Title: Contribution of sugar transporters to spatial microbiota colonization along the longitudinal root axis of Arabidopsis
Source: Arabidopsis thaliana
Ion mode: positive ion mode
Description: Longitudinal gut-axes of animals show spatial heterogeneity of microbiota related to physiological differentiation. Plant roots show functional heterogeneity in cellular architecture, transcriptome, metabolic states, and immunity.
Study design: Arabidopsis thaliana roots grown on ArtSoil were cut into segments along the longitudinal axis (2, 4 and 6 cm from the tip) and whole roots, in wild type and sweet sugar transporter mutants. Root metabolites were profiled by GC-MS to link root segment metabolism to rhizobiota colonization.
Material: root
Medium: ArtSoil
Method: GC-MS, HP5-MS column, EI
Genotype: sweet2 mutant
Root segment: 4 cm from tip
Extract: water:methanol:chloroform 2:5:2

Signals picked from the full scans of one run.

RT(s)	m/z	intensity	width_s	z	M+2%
478	370.1	7.5e3	1	-	-
478	208.0	2.0e3	2	-	-
478	156.0	9.4e3	2	1	-
479	71.1	7.4e3	2	-	-
479	85.1	5.5e3	2	-	-
479	70.0	4.1e3	2	-	-
479	141.1	1.9e3	2	-	-
479	99.0	1.8e3	2	-	-
479	100.0	4.9e3	2	-	-
480	246.1	1.8e3	2	-	-
480	129.0	1.4e3	4	-	-
480	101.0	2.3e3	2	-	-
482	138.9	1.9e3	2	-	-
482	193.1	6.1e3	1	1	7
482	87.0	2.9e3	2	-	-
482	128.0	2.4e3	2	-	-
482	105.0	3.5e3	2	-	-
482	146.0	2.2e3	2	-	-
483	133.0	7.3e3	2	-	-
484	221.0	1.5e3	2	-	-
484	97.0	2.3e3	3	-	-
485	98.0	2.2e3	1	-	-
485	228.0	1.2e3	1	-	-
485	227.1	3.7e3	2	-	-
485	217.0	1.3e3	1	1	-
486	210.9	1.3e3	2	-	-
489	224.0	1.3e3	1	-	-
489	180.0	5.4e3	1	1	5
489	110.0	3.7e3	2	-	-
489	379.1	3.2e3	1	1	-
489	322.0	1.9e3	1	1	-
489	82.0	1.2e3	2	-	-
489	193.0	2.1e3	2	-	-
489	285.0	1.9e3	2	-	-
490	249.0	7.1e3	1	-	-
490	251.0	3.0e3	1	1	-
490	250.0	2.3e3	1	-	-
490	353.0	1.3e3	2	-	-
490	247.0	1.3e3	1	-	-
490	117.0	5.2e3	2	-	-
490	132.0	4.1e3	2	-	-
490	205.0	2.2e3	2	-	-
490	74.0	9.4e3	2	-	-
490	146.1	7.7e3	1	-	-
490	87.0	5.0e3	2	-	-
490	64.0	3.0e3	2	-	-
490	155.0	1.8e3	2	-	-
490	100.0	6.3e3	2	-	-
490	186.0	4.5e3	2	-	-
490	204.0	2.8e3	2	-	-
490	157.0	2.2e3	2	-	-
490	114.0	2.1e3	2	-	-
490	101.0	2.1e3	2	-	-
490	116.0	1.4e3	3	-	-
490	140.9	1.3e3	2	-	-
491	135.0	3.3e3	2	-	-
491	174.0	2.4e3	2	-	-
492	209.0	2.3e3	2	-	-
493	180.9	1.2e3	1	-	-
493	112.0	1.2e3	3	-	-
493	221.0	3.7e3	1	-	-
494	85.1	3.9e3	2	-	-
494	213.1	1.4e3	1	-	-
494	157.0	1.4e3	2	-	-
495	248.0	3.0e3	1	-	-
496	88.0	4.6e3	1	-	-
496	145.0	2.5e3	2	-	-
496	101.9	1.7e3	2	-	-
496	235.0	1.6e3	1	-	-
497	180.0	9.5e3	2	-	-
497	101.0	9.5e3	1	-	-
497	191.0	5.0e3	2	1	-
497	89.0	4.4e3	2	-	-
497	61.0	3.1e3	2	-	-
497	89.9	1.4e3	2	-	-
497	100.1	7.4e3	1	-	-
497	115.0	4.0e3	2	-	-
497	205.0	2.5e3	1	-	-
497	95.1	3.3e3	2	-	-
497	85.1	4.2e3	2	-	-
499	194.0	1.0e4	1	1	5
499	228.0	3.0e3	1	1	-
499	89.5	3.0e3	1	-	-
499	120.9	1.4e3	2	-	-
499	193.0	3.1e3	2	-	-
500	110.0	1.1e4	2	1	-
500	336.0	4.6e3	1	1	13
500	241.0	2.7e3	1	-	-
500	227.0	1.6e3	1	-	-
500	242.1	2.6e3	1	1	14
500	210.9	1.4e3	2	-	-
500	146.1	2.0e3	2	-	-
501	113.1	2.5e3	2	-	-
502	144.0	2.3e3	2	-	-
502	117.0	6.0e3	2	-	-
502	217.0	2.7e3	2	1	13
504	114.0	1.7e3	2	-	-
505	209.0	2.2e3	2	-	-
505	80.0	7.8e3	2	-	-
505	64.0	4.2e3	2	-	-
505	159.1	3.0e3	2	-	-
505	91.0	1.0e4	2	1	-
505	65.0	8.4e3	1	-	-
505	115.0	6.2e3	2	-	-
505	119.0	5.5e3	2	1	-
505	105.0	5.2e3	2	-	-
505	128.0	3.9e3	2	-	-
505	102.0	1.4e3	2	-	-
506	113.1	4.1e3	2	-	-
506	114.0	1.2e3	2	-	-
507	100.0	2.1e3	3	-	-
507	116.0	4.4e3	3	-	-
507	155.1	1.5e3	2	-	-
507	71.1	7.7e3	2	-	-
507	99.1	3.9e3	2	-	-
507	84.1	3.2e3	2	-	-
507	141.1	2.1e3	2	-	-
507	66.9	2.9e3	4	-	-
507	157.0	2.2e3	2	-	-
507	83.0	1.8e3	2	-	-
508	132.0	9.8e3	2	-	-
508	129.0	7.4e3	2	-	-
508	145.0	3.9e3	2	-	-
508	173.0	1.2e3	1	-	-
508	146.1	2.3e3	1	-	-
509	314.0	1.5e3	1	-	-
509	228.0	1.1e4	1	1	7
509	184.0	5.8e3	2	1	-
509	110.0	3.2e3	2	-	-
509	406.0	1.3e3	2	1	23
509	98.1	4.6e3	2	-	-
509	70.1	4.4e3	2	-	-
509	125.0	2.7e3	2	-	-
510	211.1	2.4e3	2	1	-
510	97.0	2.4e3	2	-	-
510	171.1	5.3e3	1	1	-
510	115.0	2.9e3	2	-	-
510	205.0	1.3e3	2	-	-
511	186.0	2.1e3	2	1	-
512	146.0	1.9e3	4	-	-
514	114.0	8.5e3	1	-	-
514	132.0	3.9e3	2	-	-
514	115.0	3.5e3	2	-	-
514	116.0	3.2e3	2	-	-
514	88.0	2.6e3	2	-	-
514	150.0	2.4e3	2	-	-
514	119.0	2.3e3	2	-	-
514	117.0	6.9e3	2	-	-
514	87.0	6.9e3	2	-	-
514	172.0	6.8e3	1	-	-
514	188.0	4.9e3	1	-	-
514	158.0	3.2e3	1	-	-
514	135.0	2.3e3	2	-	-
514	190.1	1.6e3	2	-	-
514	204.0	1.3e3	1	-	-
514	144.0	2.6e3	2	-	-
514	189.0	2.3e3	2	-	-
514	89.0	2.3e3	2	-	-
514	113.0	2.0e3	2	-	-
514	129.0	1.5e3	2	-	-
515	259.1	3.6e3	2	1	13
515	128.0	3.2e3	2	-	-
515	99.0	1.6e3	3	-	-
515	180.0	2.9e3	2	-	-
515	271.0	1.3e3	2	-	-
515	135.9	1.2e3	2	-	-
516	201.1	1.3e3	2	-	-
517	232.1	1.5e3	1	-	-
517	258.0	1.5e3	1	-	-
518	173.1	6.4e3	1	-	-
518	156.1	5.1e3	1	-	-
518	128.1	4.8e3	2	-	-
518	99.1	4.6e3	2	-	-
518	155.1	3.1e3	2	-	-
519	98.0	2.4e3	2	-	-
519	112.0	2.0e3	2	-	-
519	129.0	1.1e4	2	-	-
519	126.0	6.9e3	3	-	-
519	84.1	5.8e3	3	-	-
519	97.0	2.8e3	3	-	-
519	81.0	1.5e3	3	-	-
519	203.0	9.6e3	1	-	-
519	101.0	6.9e3	2	-	-
519	113.0	6.2e3	2	-	-
519	217.1	4.8e3	2	-	-
519	88.0	3.1e3	2	-	-
519	92.0	2.6e3	2	-	-
519	83.0	2.2e3	3	-	-
519	171.0	1.6e3	2	-	-
519	174.0	1.6e3	2	-	-
519	95.0	1.6e3	3	-	-
519	145.0	1.1e4	1	-	-
519	104.0	1.0e4	2	-	-
519	89.0	1.0e4	2	-	-
519	70.0	8.1e3	2	-	-
519	91.0	5.5e3	2	-	-
519	176.0	5.4e3	2	-	-
519	102.0	5.2e3	2	-	-
519	106.0	5.0e3	2	-	-
519	89.8	4.6e3	1	-	-
519	224.1	4.3e3	2	-	-
519	139.0	4.0e3	1	-	-
519	100.0	3.4e3	2	-	-
519	293.1	3.3e3	1	1	-
519	96.0	3.2e3	2	-	-
519	373.1	3.0e3	2	1	19
519	241.0	3.0e3	2	1	-
519	387.1	3.0e3	1	-	-
519	93.0	2.9e3	2	-	-
519	143.0	2.8e3	2	-	-
519	359.0	1.8e3	2	1	18
519	295.1	1.6e3	2	-	-
519	161.9	1.6e3	2	-	-
519	388.1	1.5e3	1	-	-
519	215.0	1.4e3	2	-	-
519	237.9	1.2e3	1	-	-
519	239.0	9.3e3	2	1	-
519	120.0	9.1e3	1	-	-
519	180.0	8.8e3	1	-	-
519	175.0	7.6e3	2	-	-
519	161.0	6.4e3	2	-	-
519	297.1	5.8e3	1	-	-
519	237.0	3.0e3	2	-	-
519	108.9	2.8e3	2	-	-
519	86.0	2.4e3	3	-	-
519	251.9	2.2e3	1	-	-
519	311.0	1.7e3	2	-	-
519	213.9	1.6e3	2	-	-
520	281.0	1.7e3	4	-	-
520	187.0	1.3e3	2	-	-
520	108.0	1.9e3	2	-	-
520	111.0	2.1e3	2	-	-
520	265.0	1.2e3	2	-	-
520	280.1	1.4e3	1	-	-
522	254.0	3.1e3	2	-	-
522	224.0	3.4e3	2	-	-
522	238.1	2.8e3	2	-	-
522	217.0	1.3e3	2	-	-
522	110.0	3.1e3	7	-	-
523	144.1	6.3e3	2	-	-
523	145.0	1.5e3	3	-	-
524	157.0	1.5e3	2	-	-
524	129.1	9.2e3	2	-	-
524	101.0	8.2e3	2	-	-
524	71.1	4.9e3	2	-	-
524	85.1	4.6e3	2	-	-
524	82.0	2.2e3	2	-	-
524	142.0	1.5e3	2	-	-
524	116.0	5.2e3	2	-	-
524	99.0	2.2e3	3	-	-
524	113.0	2.1e3	2	-	-
524	156.0	1.8e3	2	-	-
525	181.0	5.2e3	2	-	-
525	154.9	4.6e3	2	-	-
525	143.0	2.3e3	2	-	-
525	137.0	1.9e3	1	-	-
525	162.9	1.8e3	2	1	-
526	228.0	1.4e3	1	-	-
527	83.0	3.1e3	2	-	-
527	68.0	3.0e3	2	-	-
527	211.1	5.5e3	2	1	-
527	265.0	1.9e3	2	1	-
527	236.0	1.6e3	2	1	-
527	195.0	1.4e3	2	-	-
527	280.0	1.7e3	2	-	-
527	71.1	5.0e3	2	-	-
527	152.9	1.7e3	1	-	-
527	184.9	1.4e3	2	-	-
527	111.0	1.2e3	2	-	-
528	341.0	3.3e3	2	-	-
528	341.9	1.5e3	1	-	-
528	429.1	1.4e3	1	-	-
529	231.0	4.9e3	2	1	10
530	180.0	9.7e3	2	1	-
530	136.0	5.5e3	2	1	8
530	106.0	4.3e3	2	-	-
531	173.0	2.7e3	2	1	-
531	129.0	3.0e3	2	-	-
532	218.1	5.3e3	1	-	-
532	117.0	5.1e3	2	-	-
532	146.1	2.8e3	2	-	-
532	232.1	1.3e3	2	-	-
532	219.1	3.0e3	1	-	-
532	100.0	4.0e3	2	-	-
532	66.9	1.6e3	10	-	-
533	85.1	3.1e3	4	-	-
533	98.0	1.5e3	1	-	-
533	182.9	1.4e3	2	-	-
535	142.0	6.4e3	2	-	-
535	143.0	1.5e3	2	-	-
535	429.1	1.3e3	2	-	-
536	340.9	2.7e3	2	1	-
536	156.1	3.8e3	1	-	-
536	85.1	3.2e3	2	-	-
536	160.0	1.9e3	1	-	-
536	71.1	3.0e3	2	-	-
538	110.0	2.2e3	2	-	-
540	203.1	2.5e3	1	-	-
540	185.0	1.5e3	1	-	-
540	201.1	1.3e3	2	-	-
540	83.0	1.3e3	2	-	-
540	118.0	3.3e3	2	-	-
540	118.9	1.7e3	3	-	-
540	256.0	8.4e3	1	1	6
540	162.0	7.3e3	1	-	-
540	132.0	4.9e3	2	-	-
540	68.1	3.7e3	2	-	-
540	145.0	2.9e3	1	-	-
540	84.0	2.0e3	2	-	-
540	211.9	1.7e3	1	1	-
540	199.0	1.9e3	3	-	-
540	163.0	1.6e3	2	-	-
540	99.0	1.2e3	5	-	-
541	100.0	3.4e3	2	-	-
541	276.0	2.6e3	1	1	-
541	248.1	8.2e3	2	-	-
541	86.0	5.0e3	2	-	-
542	249.1	2.7e3	2	-	-
542	150.0	2.1e3	2	-	-
542	172.0	4.6e3	1	-	-
542	129.0	3.1e3	3	-	-
542	116.0	2.4e3	3	-	-
542	218.1	1.4e3	1	-	-
542	173.0	2.7e3	2	-	-
542	61.0	2.3e3	4	-	-
542	81.0	1.3e3	4	-	-
543	183.0	4.4e3	2	-	-
543	156.1	3.0e3	2	-	-
543	109.0	1.7e3	1	-	-
543	111.0	1.6e3	2	-	-
544	177.0	1.4e3	2	-	-
545	98.1	2.0e3	2	-	-
545	175.0	1.7e3	2	-	-
546	325.0	6.3e3	2	1	30
546	430.1	6.0e3	2	-	-
546	431.1	4.1e3	1	1	14
546	144.0	2.4e3	2	-	-
546	101.0	2.7e3	2	-	-
546	240.0	1.9e3	2	-	-
546	328.0	1.2e3	2	1	-
546	116.0	7.1e3	2	-	-
548	84.0	2.0e3	2	-	-
548	70.0	1.8e3	3	-	-
548	71.1	7.3e3	2	-	-
548	85.1	5.0e3	2	-	-
548	113.0	4.0e3	2	-	-
548	132.0	2.4e3	2	-	-
548	99.0	2.1e3	1	-	-
548	146.0	1.6e3	1	-	-
548	203.1	2.3e3	1	1	29
548	83.1	2.1e3	2	-	-
548	185.0	1.5e3	2	-	-
548	201.1	1.4e3	2	-	-
549	254.1	4.7e3	2	-	-
549	239.0	2.0e3	1	-	-
549	255.0	1.6e3	1	-	-
549	151.0	1.4e3	2	-	-
549	180.0	4.3e3	2	1	9
549	135.9	1.3e3	2	-	-
551	129.0	2.0e3	2	-	-
552	98.0	1.3e3	2	-	-
552	83.0	1.3e3	2	-	-
552	229.1	1.2e3	1	-	-
552	341.0	2.0e3	2	1	24
552	96.9	1.7e3	2	-	-
553	184.0	3.9e3	2	-	-
553	183.0	3.1e3	2	-	-
553	221.0	2.4e3	1	-	-
554	85.1	1.8e3	4	-	-
555	115.0	4.1e3	2	-	-
555	189.0	4.0e3	1	-	-
555	281.0	2.6e3	2	1	25
555	129.0	2.4e3	2	-	-
556	116.0	5.0e3	2	-	-
556	179.0	2.8e3	2	1	10
556	144.0	2.4e3	2	-	-
556	118.0	1.4e3	6	-	-
556	227.0	8.5e3	2	1	6
556	100.0	4.6e3	1	-	-
556	202.0	2.4e3	1	1	-
556	185.9	1.4e3	2	-	-
556	186.0	1.8e3	2	1	-
557	102.0	4.0e3	1	-	-
557	307.1	2.1e3	1	-	-
557	292.1	9.6e3	1	1	16
557	103.0	6.3e3	2	-	-
557	133.0	5.0e3	2	-	-
557	205.1	4.0e3	1	1	-
557	217.0	1.2e3	1	-	-
557	117.0	4.8e3	3	-	-
557	183.0	1.9e3	2	-	-
557	101.0	2.8e3	3	-	-
558	341.0	3.3e3	1	1	-
558	222.0	2.1e3	2	-	-
558	429.1	1.5e3	2	1	-
558	95.0	1.4e3	2	-	-
558	89.0	2.2e3	2	-	-
559	199.0	1.2e3	2	-	-
559	285.1	4.1e3	1	1	12
559	86.0	2.6e3	2	-	-
